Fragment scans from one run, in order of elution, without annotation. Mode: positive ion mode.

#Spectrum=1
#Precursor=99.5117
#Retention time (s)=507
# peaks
79.9963; I=11
88.0025; I=20
89.0021; I=6
92.9451; I=6
96.9764; I=5
97.0095; I=100
97.0666; I=3
98.0060; I=13
END

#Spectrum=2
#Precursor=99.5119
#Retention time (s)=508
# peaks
82.0664; I=7
88.0052; I=28
89.0014; I=12
97.0085; I=100
97.0503; I=3
98.0060; I=15
END

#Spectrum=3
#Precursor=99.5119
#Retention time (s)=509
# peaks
78.9984; I=23
83.9991; I=13
88.0019; I=32
89.0046; I=31
96.9297; I=11
97.0087; I=100
98.0037; I=16
END

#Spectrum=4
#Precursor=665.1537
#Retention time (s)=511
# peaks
87.0448; I=15
97.0629; I=9
99.0797; I=37
101.0935; I=12
108.0863; I=45
115.0773; I=36
117.0909; I=100
135.1041; I=5
137.1094; I=6
157.1258; I=6
166.1260; I=5
175.1303; I=37
176.1403; I=18
195.1506; I=6
224.1715; I=6
233.1740; I=19
235.1801; I=5
256.9977; I=5
262.2665; I=6
264.2668; I=6
369.3510; I=8
649.5817; I=7
END

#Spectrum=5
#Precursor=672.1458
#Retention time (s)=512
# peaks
81.0301; I=26
87.0434; I=16
99.0399; I=12
99.0791; I=48
101.0960; I=15
108.0854; I=100
115.0737; I=28
117.0908; I=79
137.1052; I=27
166.1286; I=39
175.1337; I=48
177.1185; I=13
185.1159; I=18
186.1250; I=17
195.8073; I=14
196.1334; I=16
233.1729; I=25
389.2479; I=13
390.2582; I=16
447.2934; I=13
505.3279; I=14
621.4225; I=16
END

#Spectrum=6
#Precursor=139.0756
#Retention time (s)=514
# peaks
78.0424; I=8
93.0457; I=4
112.0523; I=8
115.9532; I=5
116.9715; I=15
118.9632; I=7
125.9608; I=5
126.9721; I=10
128.9617; I=4
139.0774; I=100
END

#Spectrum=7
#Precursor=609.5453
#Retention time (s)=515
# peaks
83.0876; I=61
97.0961; I=51
111.0412; I=99
115.0741; I=62
121.1040; I=60
123.1169; I=47
135.1138; I=62
175.1490; I=77
189.1631; I=61
245.2356; I=50
247.2441; I=78
248.2427; I=51
262.2545; I=56
263.2448; I=74
309.0801; I=50
311.2496; I=51
311.2941; I=100
312.2943; I=58
338.1088; I=58
552.8504; I=48
553.2767; I=49
590.5676; I=58
END

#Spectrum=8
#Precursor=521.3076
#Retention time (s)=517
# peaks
97.0279; I=7
97.1035; I=7
108.9228; I=5
155.1035; I=8
189.9930; I=5
190.8967; I=5
195.1352; I=5
209.1151; I=5
212.9618; I=5
218.8799; I=5
237.2500; I=5
278.9994; I=7
297.1344; I=5
298.9546; I=5
299.1384; I=6
319.7745; I=5
323.0348; I=5
403.1746; I=5
403.2366; I=5
424.3151; I=5
458.0695; I=5
521.3110; I=100
END

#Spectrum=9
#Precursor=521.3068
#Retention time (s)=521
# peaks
85.1004; I=8
127.8704; I=7
137.0606; I=9
149.1326; I=10
170.0541; I=10
183.0613; I=8
184.0731; I=11
190.8996; I=7
225.1917; I=8
236.9959; I=7
238.9972; I=8
292.1522; I=11
299.0556; I=8
301.1273; I=8
307.1609; I=10
337.1266; I=8
410.9828; I=9
441.7988; I=10
474.7030; I=10
518.3549; I=8
518.4432; I=8
521.3091; I=100
END

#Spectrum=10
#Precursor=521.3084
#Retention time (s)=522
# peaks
125.0912; I=10
133.0637; I=7
135.9675; I=8
148.9689; I=6
150.0497; I=6
161.0993; I=8
177.1145; I=8
198.8937; I=10
207.0426; I=8
210.0189; I=8
231.0072; I=7
239.1243; I=12
298.3450; I=6
300.0656; I=6
307.1499; I=8
311.1095; I=7
323.1066; I=13
330.9960; I=7
351.2114; I=8
464.2311; I=7
507.4472; I=8
521.3099; I=100
END

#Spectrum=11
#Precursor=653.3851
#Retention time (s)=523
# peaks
91.0541; I=5
108.0866; I=5
109.0652; I=5
119.0854; I=4
121.1026; I=5
140.0657; I=5
157.1089; I=6
177.0932; I=5
179.1820; I=9
182.0808; I=4
264.2735; I=8
311.2971; I=6
335.9860; I=5
337.1055; I=100
338.1063; I=14
352.9874; I=5
384.8379; I=4
497.2574; I=6
621.2568; I=4
622.3076; I=5
651.6837; I=5
653.3915; I=63
END

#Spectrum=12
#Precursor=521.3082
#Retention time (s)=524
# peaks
135.0792; I=6
149.0610; I=6
152.8424; I=6
155.0352; I=10
173.9250; I=7
185.0826; I=6
185.8695; I=7
191.0009; I=10
193.1343; I=6
193.9776; I=6
209.0111; I=7
239.1233; I=8
263.0491; I=9
266.9774; I=8
269.2519; I=9
279.1170; I=6
289.1107; I=6
345.1443; I=6
351.1911; I=8
359.0333; I=8
418.9148; I=6
521.3024; I=100
END

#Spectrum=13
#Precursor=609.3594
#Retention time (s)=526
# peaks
81.0578; I=8
87.0414; I=6
99.0818; I=7
109.1032; I=6
163.0104; I=8
176.7920; I=10
235.1688; I=6
240.8892; I=6
246.9989; I=6
262.2446; I=6
265.2595; I=8
283.1336; I=5
311.2990; I=17
321.9268; I=6
337.1155; I=7
357.2935; I=7
386.9968; I=6
523.3402; I=6
593.3615; I=6
606.5693; I=6
607.6656; I=6
609.3633; I=100
END

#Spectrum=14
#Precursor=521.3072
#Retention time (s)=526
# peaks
83.0464; I=6
85.0281; I=8
95.0483; I=10
111.1139; I=9
155.9885; I=8
163.1496; I=13
170.9918; I=5
190.9007; I=12
204.9686; I=6
219.1063; I=9
223.0379; I=7
223.0644; I=8
227.0052; I=6
236.2268; I=5
249.0589; I=6
285.2958; I=8
309.1219; I=5
348.8428; I=5
475.3148; I=7
507.4083; I=7
519.3020; I=6
521.3103; I=100
END

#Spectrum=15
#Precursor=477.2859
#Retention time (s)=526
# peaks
81.0688; I=16
96.0570; I=8
107.0100; I=7
111.1193; I=8
132.0801; I=8
135.9230; I=9
165.0507; I=13
180.9754; I=9
191.0651; I=10
197.0126; I=8
202.0253; I=10
214.0828; I=9
252.2454; I=12
268.1213; I=8
310.1201; I=7
314.3045; I=9
332.0813; I=9
365.1671; I=15
366.1793; I=8
395.7758; I=9
456.8078; I=10
477.2854; I=100
END

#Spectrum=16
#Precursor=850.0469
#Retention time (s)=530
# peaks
81.0330; I=6
117.0893; I=5
166.9538; I=4
212.9145; I=5
243.9410; I=5
245.9393; I=16
247.9320; I=4
248.9228; I=4
250.9102; I=4
265.2601; I=5
268.9265; I=4
297.9286; I=4
299.9274; I=4
431.9455; I=4
452.9381; I=4
543.9670; I=6
675.9799; I=22
676.9849; I=6
807.8727; I=4
808.0024; I=100
809.0023; I=17
850.0428; I=9
END

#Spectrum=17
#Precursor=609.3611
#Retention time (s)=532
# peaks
95.0890; I=11
117.0901; I=7
123.1163; I=8
130.9311; I=7
162.9101; I=8
163.1450; I=7
216.1140; I=8
236.9544; I=9
257.8954; I=7
263.2365; I=12
267.1250; I=13
271.1528; I=7
272.1304; I=12
274.0449; I=7
301.1565; I=8
321.2444; I=8
329.1584; I=9
331.8254; I=9
333.1720; I=8
522.3243; I=8
606.6037; I=8
609.3578; I=100
END

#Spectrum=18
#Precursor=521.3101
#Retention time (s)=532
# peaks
140.0463; I=5
147.0654; I=5
147.0776; I=5
153.1254; I=5
154.0452; I=6
158.9640; I=5
167.0579; I=8
184.1063; I=6
188.9643; I=6
191.9150; I=5
230.1906; I=7
234.1839; I=5
245.2248; I=7
255.0835; I=8
261.2424; I=10
283.0555; I=8
289.0901; I=8
342.9638; I=7
365.1365; I=5
403.2483; I=5
518.3663; I=5
521.3091; I=100
END

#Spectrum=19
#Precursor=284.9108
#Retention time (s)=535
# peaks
123.0817; I=19
133.9751; I=20
194.8768; I=24
202.8638; I=19
210.8877; I=33
215.8882; I=44
228.8937; I=29
230.8742; I=22
230.8888; I=19
233.9025; I=51
235.8956; I=37
238.8777; I=26
240.8811; I=22
243.8869; I=88
245.8821; I=33
251.9086; I=19
256.8909; I=35
261.8932; I=100
263.8922; I=76
279.9055; I=46
281.9005; I=24
283.2787; I=20
END

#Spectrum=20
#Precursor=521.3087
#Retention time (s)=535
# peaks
97.0659; I=11
107.9640; I=12
110.0976; I=10
126.9850; I=9
135.1135; I=15
135.9701; I=13
153.1537; I=11
154.0931; I=10
176.9539; I=10
179.0830; I=10
187.9737; I=12
191.0010; I=13
199.0598; I=13
204.0360; I=12
215.8913; I=13
274.9887; I=9
286.2410; I=10
290.0779; I=9
311.1002; I=11
335.2348; I=10
372.9221; I=12
521.3052; I=100
END

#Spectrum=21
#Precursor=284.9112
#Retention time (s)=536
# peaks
115.9652; I=38
116.9712; I=40
121.1025; I=28
192.8745; I=38
202.8667; I=20
204.8642; I=16
210.8863; I=17
215.8935; I=21
216.8860; I=17
228.8977; I=35
233.9010; I=68
234.9070; I=18
238.8812; I=17
243.8829; I=57
245.8829; I=27
251.9075; I=20
261.8912; I=100
262.9018; I=40
263.8906; I=16
279.9049; I=77
280.9100; I=17
281.8981; I=24
END

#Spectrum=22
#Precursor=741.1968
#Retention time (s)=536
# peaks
99.0794; I=17
108.0858; I=25
137.1033; I=12
149.0438; I=42
167.0527; I=37
207.0338; I=11
225.0452; I=20
227.0328; I=10
239.0962; I=14
240.0947; I=17
248.9840; I=9
266.9966; I=10
281.0488; I=11
285.0123; I=14
299.0629; I=100
300.0562; I=10
344.9737; I=16
355.0690; I=19
359.0263; I=55
415.0396; I=30
429.0989; I=19
503.1031; I=24
END

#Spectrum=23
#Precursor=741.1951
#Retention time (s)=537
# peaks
115.0755; I=12
117.0917; I=30
149.0444; I=18
157.1209; I=7
167.0567; I=41
175.1338; I=22
225.0408; I=11
239.0948; I=9
281.0509; I=15
299.0620; I=100
300.0624; I=17
301.0629; I=11
344.9714; I=7
355.0705; I=20
359.0319; I=25
415.0366; I=16
416.0391; I=10
429.0910; I=26
430.0883; I=7
431.0802; I=8
503.1132; I=16
504.1109; I=14
END

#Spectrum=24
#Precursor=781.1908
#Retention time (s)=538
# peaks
99.0784; I=12
108.0858; I=18
149.0444; I=14
157.1230; I=10
175.1335; I=23
223.0643; I=29
225.0427; I=11
225.9326; I=9
239.0914; I=12
267.0001; I=13
283.0349; I=16
287.0048; I=13
297.0876; I=10
299.0622; I=24
357.0708; I=20
371.1120; I=13
372.1080; I=19
541.9619; I=13
693.9911; I=72
694.9932; I=10
736.0381; I=10
781.1885; I=100
END

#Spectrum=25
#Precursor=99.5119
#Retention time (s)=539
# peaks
84.0009; I=16
88.0088; I=21
89.0015; I=28
97.0088; I=100
98.0061; I=29
END

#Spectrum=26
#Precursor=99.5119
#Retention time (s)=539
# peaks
75.0179; I=5
76.9297; I=4
79.0006; I=9
79.9946; I=6
83.0550; I=6
84.9894; I=4
87.9501; I=2
88.0027; I=37
89.0033; I=6
93.9979; I=3
97.0091; I=100
98.0074; I=37
END

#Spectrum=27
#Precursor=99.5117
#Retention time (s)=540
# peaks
76.9328; I=5
78.9972; I=12
83.9942; I=17
88.0033; I=53
97.0094; I=100
98.0072; I=35
END

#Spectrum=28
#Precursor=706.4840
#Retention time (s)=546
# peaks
79.0655; I=8
87.0432; I=16
117.0929; I=11
184.0725; I=16
209.0230; I=8
227.0422; I=8
251.0379; I=7
271.1479; I=11
291.2136; I=6
365.1352; I=33
369.2531; I=7
380.2150; I=6
389.2525; I=8
409.2602; I=9
439.1989; I=10
495.2708; I=16
496.2694; I=9
563.3913; I=6
621.4241; I=8
624.4977; I=7
663.4705; I=8
706.4830; I=100
END

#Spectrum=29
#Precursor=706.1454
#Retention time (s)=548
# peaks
81.0299; I=12
97.0630; I=8
108.0910; I=15
115.0735; I=11
117.0886; I=19
175.1316; I=17
176.1408; I=8
184.0714; I=40
233.1226; I=8
365.1344; I=20
366.1301; I=9
383.1350; I=13
439.2032; I=10
447.2927; I=17
495.2626; I=10
579.9783; I=9
586.8837; I=8
663.4631; I=18
664.4495; I=11
680.4729; I=10
704.5903; I=10
706.1495; I=100
END

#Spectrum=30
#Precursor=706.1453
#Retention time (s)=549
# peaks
99.0826; I=6
108.0884; I=5
117.0873; I=6
120.0863; I=4
140.0678; I=5
183.0769; I=5
184.0735; I=15
186.1247; I=11
233.1696; I=4
290.2556; I=6
302.2085; I=4
327.0791; I=10
365.0907; I=4
365.1403; I=19
366.1461; I=6
367.1496; I=6
495.2683; I=5
505.3398; I=5
525.3545; I=11
661.4605; I=5
679.4505; I=5
706.1492; I=100
END

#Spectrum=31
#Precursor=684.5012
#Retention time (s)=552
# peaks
79.0643; I=6
87.0447; I=22
99.0794; I=29
101.0961; I=8
108.0853; I=34
115.0742; I=34
117.0909; I=100
133.0854; I=5
137.1061; I=22
166.1281; I=8
175.1329; I=45
176.1381; I=6
233.1750; I=23
262.2576; I=4
280.2595; I=7
291.2160; I=7
337.1025; I=4
646.6096; I=7
664.6246; I=34
665.6292; I=18
666.6357; I=9
682.6350; I=19
END

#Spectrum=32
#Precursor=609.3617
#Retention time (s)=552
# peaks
81.0308; I=4
116.0795; I=3
117.0883; I=4
175.1292; I=4
175.1519; I=4
184.2098; I=3
208.9137; I=3
226.0439; I=3
227.1193; I=3
247.2473; I=4
261.2319; I=4
264.2690; I=3
295.1530; I=3
338.8833; I=4
340.3540; I=4
365.1353; I=4
447.3092; I=7
563.3604; I=4
588.6121; I=3
592.5711; I=16
593.5673; I=13
609.3602; I=100
END

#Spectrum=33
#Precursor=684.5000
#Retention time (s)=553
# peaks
87.0437; I=32
97.0629; I=6
99.0806; I=16
101.0955; I=11
108.0851; I=50
115.0749; I=29
117.0901; I=100
118.0960; I=7
137.1055; I=28
157.1219; I=13
175.1328; I=46
233.1745; I=19
262.2541; I=9
280.2646; I=16
291.2203; I=12
292.2203; I=6
425.3107; I=7
646.6136; I=9
664.6303; I=27
665.6274; I=22
666.6365; I=6
682.6362; I=19
END

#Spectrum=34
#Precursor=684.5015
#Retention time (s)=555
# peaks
79.0616; I=21
87.0444; I=57
97.0637; I=24
99.0800; I=30
108.0853; I=55
115.0743; I=30
117.0903; I=100
137.1062; I=33
157.1241; I=17
166.1277; I=25
175.1325; I=64
233.1771; I=35
234.1796; I=14
262.2557; I=15
263.2395; I=15
280.2626; I=13
291.2196; I=12
298.2746; I=12
664.6273; I=62
665.6416; I=12
666.6343; I=20
682.6351; I=18
END

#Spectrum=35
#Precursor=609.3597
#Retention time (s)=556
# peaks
93.0678; I=4
95.0837; I=4
117.0938; I=7
121.1002; I=4
135.1186; I=6
137.1305; I=7
145.1075; I=4
175.1331; I=7
228.1014; I=4
245.0985; I=4
266.2838; I=17
283.1150; I=5
284.2923; I=7
477.2348; I=4
527.2791; I=4
560.0581; I=4
588.6113; I=7
592.5709; I=35
593.5789; I=8
594.5818; I=7
606.6154; I=5
609.3618; I=100
END

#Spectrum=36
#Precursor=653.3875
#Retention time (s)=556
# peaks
95.0479; I=4
107.0851; I=4
108.0829; I=4
155.0280; I=4
156.0313; I=4
183.0583; I=4
210.0094; I=5
243.0221; I=4
246.8490; I=4
282.2773; I=4
319.1583; I=4
322.1413; I=4
337.1039; I=100
338.1013; I=8
339.1125; I=4
488.2448; I=4
575.5099; I=4
605.6102; I=4
607.3759; I=5
632.6275; I=12
644.8110; I=5
653.3866; I=95
END

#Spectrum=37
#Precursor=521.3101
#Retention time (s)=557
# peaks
96.0183; I=8
97.0632; I=13
111.0422; I=8
131.0685; I=9
138.0080; I=8
140.0466; I=9
155.0249; I=10
192.9976; I=9
205.0851; I=10
209.0767; I=8
225.0409; I=24
240.1085; I=10
246.0035; I=9
265.1356; I=8
271.1479; I=8
300.0599; I=14
300.3199; I=8
344.9822; I=13
375.1345; I=8
375.1755; I=9
409.1796; I=9
521.3137; I=100
END

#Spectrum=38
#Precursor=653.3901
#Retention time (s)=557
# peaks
81.0695; I=10
220.1210; I=4
230.0413; I=3
245.0708; I=3
264.2740; I=4
266.2804; I=4
280.2703; I=3
300.2389; I=3
337.1060; I=89
338.1062; I=8
339.1079; I=3
404.2084; I=4
492.2914; I=4
632.6342; I=13
634.6447; I=4
636.6009; I=6
636.6330; I=6
637.5696; I=3
637.5984; I=5
650.4178; I=3
650.5722; I=4
653.3855; I=100
END

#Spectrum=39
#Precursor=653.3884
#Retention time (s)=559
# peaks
113.0609; I=5
251.2346; I=4
258.1386; I=4
264.2686; I=8
280.2558; I=4
301.1531; I=4
310.2750; I=3
337.1050; I=60
338.1123; I=18
339.1112; I=4
341.1284; I=4
350.1854; I=6
540.9465; I=4
608.4053; I=4
616.6030; I=4
632.6343; I=9
636.5960; I=17
650.6430; I=8
651.3599; I=5
651.4465; I=4
651.6552; I=4
653.3881; I=100
END

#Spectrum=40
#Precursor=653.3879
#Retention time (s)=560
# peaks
117.9662; I=3
131.0364; I=3
155.0804; I=3
184.1087; I=5
215.1525; I=3
255.1191; I=3
275.2504; I=3
311.3067; I=5
337.0648; I=4
337.1062; I=100
338.1071; I=15
339.1089; I=3
632.6371; I=6
633.6559; I=5
634.6195; I=4
636.5836; I=8
636.6249; I=4
650.6414; I=7
651.2921; I=3
651.5507; I=4
651.6813; I=4
653.3846; I=96
END

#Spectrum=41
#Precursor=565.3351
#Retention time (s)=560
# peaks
82.0642; I=3
110.0694; I=3
161.1244; I=3
163.1399; I=3
169.0707; I=4
216.1088; I=4
243.1750; I=3
271.1216; I=3
278.0921; I=3
281.2949; I=13
282.2764; I=18
283.2761; I=4
299.3079; I=4
310.3072; I=7
311.3112; I=8
319.0471; I=4
337.1075; I=5
419.1973; I=3
428.3242; I=3
454.2039; I=4
562.4672; I=5
565.3350; I=100
END

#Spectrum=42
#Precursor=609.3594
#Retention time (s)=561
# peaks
77.0210; I=5
117.0910; I=5
132.9572; I=4
152.1534; I=7
182.0896; I=4
183.0631; I=6
198.0650; I=4
202.8250; I=4
213.1080; I=6
227.0498; I=5
266.2846; I=10
282.2881; I=5
340.3636; I=6
359.1678; I=4
478.2550; I=5
479.9477; I=6
563.5031; I=4
588.5890; I=5
592.5575; I=10
593.3270; I=5
593.5815; I=5
609.3599; I=100
END

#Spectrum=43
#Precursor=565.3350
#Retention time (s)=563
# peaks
95.0884; I=5
97.0590; I=4
117.0974; I=3
144.0378; I=4
161.1331; I=3
199.0609; I=7
228.0173; I=4
245.1571; I=4
245.2198; I=3
251.1333; I=3
281.2896; I=5
282.2842; I=7
289.1114; I=3
299.3055; I=4
309.3212; I=3
310.3134; I=11
311.3081; I=4
327.3277; I=5
517.3396; I=4
519.3339; I=3
563.2855; I=6
565.3347; I=100
END

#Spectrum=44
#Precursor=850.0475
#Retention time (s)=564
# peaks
167.9393; I=3
185.9488; I=4
186.1255; I=5
210.9164; I=4
212.9155; I=3
225.9312; I=2
227.9258; I=10
228.9129; I=3
236.9607; I=3
243.9396; I=2
245.9340; I=10
297.9336; I=4
355.0721; I=3
359.9441; I=3
543.9647; I=5
563.9650; I=5
655.9692; I=3
675.9839; I=7
807.9218; I=5
808.0013; I=100
809.0002; I=16
850.0436; I=9
END

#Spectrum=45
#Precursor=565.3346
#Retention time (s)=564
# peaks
111.0029; I=4
117.0907; I=4
131.0689; I=4
133.1007; I=4
135.0051; I=4
152.0692; I=4
171.8824; I=4
205.1155; I=4
212.0924; I=4
221.1212; I=5
282.2799; I=27
300.3100; I=6
310.3128; I=10
311.3098; I=13
327.3376; I=8
337.1169; I=5
338.1065; I=4
359.1362; I=4
399.0379; I=4
453.2070; I=5
563.5405; I=4
565.3383; I=100
END

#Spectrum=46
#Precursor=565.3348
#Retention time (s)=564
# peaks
109.0972; I=5
122.1062; I=4
125.0972; I=4
175.1462; I=5
184.0743; I=4
217.1239; I=4
247.2481; I=4
251.1333; I=4
281.2964; I=11
282.2784; I=19
299.3085; I=10
300.3099; I=5
310.3100; I=13
327.3373; I=5
328.3433; I=4
337.1028; I=4
383.2245; I=4
489.1887; I=4
519.3351; I=6
541.6971; I=4
563.3275; I=10
565.3317; I=100
END

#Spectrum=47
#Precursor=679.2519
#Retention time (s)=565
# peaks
86.0970; I=4
87.0442; I=5
117.0908; I=13
129.9888; I=4
141.0920; I=4
149.0437; I=4
157.1212; I=5
175.1337; I=13
237.0345; I=4
297.9428; I=5
337.1068; I=49
338.1025; I=9
347.1657; I=4
348.8823; I=4
365.1356; I=100
366.1400; I=23
664.6368; I=13
676.4343; I=4
676.4794; I=7
676.9645; I=6
677.4996; I=8
677.5583; I=4
END

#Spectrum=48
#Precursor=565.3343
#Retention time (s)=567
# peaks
98.0668; I=4
125.0941; I=4
140.0441; I=5
179.0676; I=5
227.0877; I=7
264.2492; I=4
271.1478; I=3
282.2784; I=28
283.2846; I=8
303.8628; I=4
308.2655; I=3
309.3211; I=8
310.3145; I=21
315.1369; I=4
315.2038; I=3
327.3446; I=4
397.2013; I=4
453.2099; I=6
454.2095; I=5
463.2400; I=4
548.5533; I=5
565.3381; I=100
END

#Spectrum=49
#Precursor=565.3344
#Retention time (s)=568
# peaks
86.0975; I=3
87.0454; I=3
115.0775; I=4
116.9702; I=2
121.0609; I=3
131.0869; I=3
139.0362; I=3
184.0721; I=3
185.0046; I=3
193.0887; I=3
227.0900; I=3
265.1593; I=3
282.2796; I=13
287.9956; I=3
299.3057; I=3
302.2532; I=3
308.2904; I=5
309.3315; I=5
310.3094; I=14
327.3338; I=3
563.5515; I=3
565.3340; I=100
END

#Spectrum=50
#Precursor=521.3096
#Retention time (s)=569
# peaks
84.0769; I=4
97.0647; I=5
155.0336; I=8
156.9907; I=4
167.0556; I=9
197.1176; I=5
208.8481; I=4
223.0608; I=5
224.0757; I=4
240.8395; I=4
257.2740; I=4
268.2946; I=7
283.0244; I=5
299.0606; I=12
300.0662; I=7
415.0421; I=11
453.2813; I=6
469.7598; I=6
476.2064; I=5
476.7072; I=5
518.4130; I=5
521.3108; I=100
END

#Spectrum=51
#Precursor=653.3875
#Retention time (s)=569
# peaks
88.0451; I=4
155.0299; I=4
175.1229; I=4
185.0732; I=4
191.1138; I=4
253.1524; I=4
264.2753; I=5
265.2687; I=12
277.1491; I=4
291.8349; I=5
325.1232; I=4
336.3215; I=5
337.1042; I=100
338.1073; I=23
406.1871; I=4
632.6312; I=15
633.6252; I=7
634.6523; I=5
650.6572; I=4
651.3810; I=5
651.6573; I=5
653.3868; I=95
END

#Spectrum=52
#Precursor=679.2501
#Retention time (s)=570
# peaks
125.1307; I=7
143.0688; I=9
149.1344; I=8
171.1250; I=8
175.1465; I=9
197.0316; I=7
246.0642; I=10
249.1354; I=7
265.2571; I=7
283.2593; I=11
288.8894; I=15
305.1770; I=9
336.9579; I=9
337.1058; I=63
338.1107; I=11
365.1370; I=100
366.1416; I=31
424.9905; I=7
563.8052; I=7
606.4026; I=7
607.3563; I=7
677.4847; I=15
END

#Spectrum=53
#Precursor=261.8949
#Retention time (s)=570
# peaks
169.0030; I=24
175.0230; I=18
192.8739; I=59
194.0118; I=39
194.8667; I=19
202.8678; I=69
210.8815; I=22
215.8878; I=22
219.0871; I=20
220.8741; I=49
221.1025; I=24
228.8928; I=37
233.8939; I=100
235.8987; I=22
238.8730; I=27
240.8746; I=22
243.8765; I=32
246.9038; I=19
252.9155; I=26
253.9017; I=25
256.8914; I=31
261.8910; I=90
END

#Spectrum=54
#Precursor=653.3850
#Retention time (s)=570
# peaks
109.1026; I=4
117.0886; I=5
228.0960; I=5
239.0747; I=4
240.2656; I=4
243.0886; I=4
252.2661; I=4
264.2661; I=7
265.2513; I=5
265.2810; I=9
266.2867; I=7
282.2828; I=6
311.1447; I=4
337.1052; I=59
338.1113; I=13
339.1400; I=6
632.6425; I=13
633.6343; I=5
634.6163; I=4
651.4580; I=5
651.6516; I=5
653.3842; I=100
END

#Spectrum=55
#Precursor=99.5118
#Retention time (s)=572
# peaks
78.9983; I=7
79.9963; I=7
83.9955; I=5
87.0073; I=6
88.0033; I=44
97.0095; I=100
98.0060; I=13
END

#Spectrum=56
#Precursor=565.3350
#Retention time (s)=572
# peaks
107.0821; I=3
109.1031; I=4
150.0896; I=3
180.0700; I=3
193.0047; I=3
199.0809; I=3
214.0830; I=3
227.0900; I=3
267.0818; I=3
278.1684; I=3
280.2749; I=3
282.2807; I=14
284.2973; I=6
299.3074; I=3
309.3007; I=6
310.3102; I=7
326.3377; I=3
327.3369; I=14
328.3389; I=3
519.3469; I=3
550.5505; I=7
565.3337; I=100
END

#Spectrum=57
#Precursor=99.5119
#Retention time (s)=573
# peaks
89.0018; I=21
93.0059; I=40
97.0097; I=100
98.0074; I=49
END

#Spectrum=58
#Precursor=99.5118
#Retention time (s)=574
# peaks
78.9970; I=15
88.0016; I=6
97.0100; I=100
98.0073; I=53
END

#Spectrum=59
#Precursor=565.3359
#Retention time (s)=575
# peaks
91.0482; I=2
109.0967; I=2
135.0844; I=2
148.1189; I=2
155.0836; I=3
170.0571; I=3
183.9253; I=2
209.8827; I=2
282.2800; I=12
283.2843; I=3
284.2994; I=3
299.3109; I=4
302.3089; I=3
309.3274; I=3
310.3120; I=7
311.3116; I=2
327.3385; I=4
505.2546; I=2
524.4092; I=2
532.5484; I=2
550.5546; I=15
565.3357; I=100
END

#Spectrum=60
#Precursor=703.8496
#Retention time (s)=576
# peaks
79.0638; I=9
87.0437; I=18
99.0804; I=29
101.0957; I=9
108.0846; I=42
115.0740; I=19
117.0547; I=4
117.0907; I=100
118.0929; I=6
122.1069; I=4
123.0397; I=6
124.0452; I=5
166.1274; I=11
167.1312; I=4
175.1325; I=38
176.1348; I=5
231.1610; I=6
233.1752; I=18
283.2670; I=5
349.2617; I=4
365.1343; I=15
487.0527; I=4
END

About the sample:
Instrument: maXis
Run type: blank
Title: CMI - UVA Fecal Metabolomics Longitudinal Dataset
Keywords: CMI, GNPS, Fecal, Metabolomics
MassIVE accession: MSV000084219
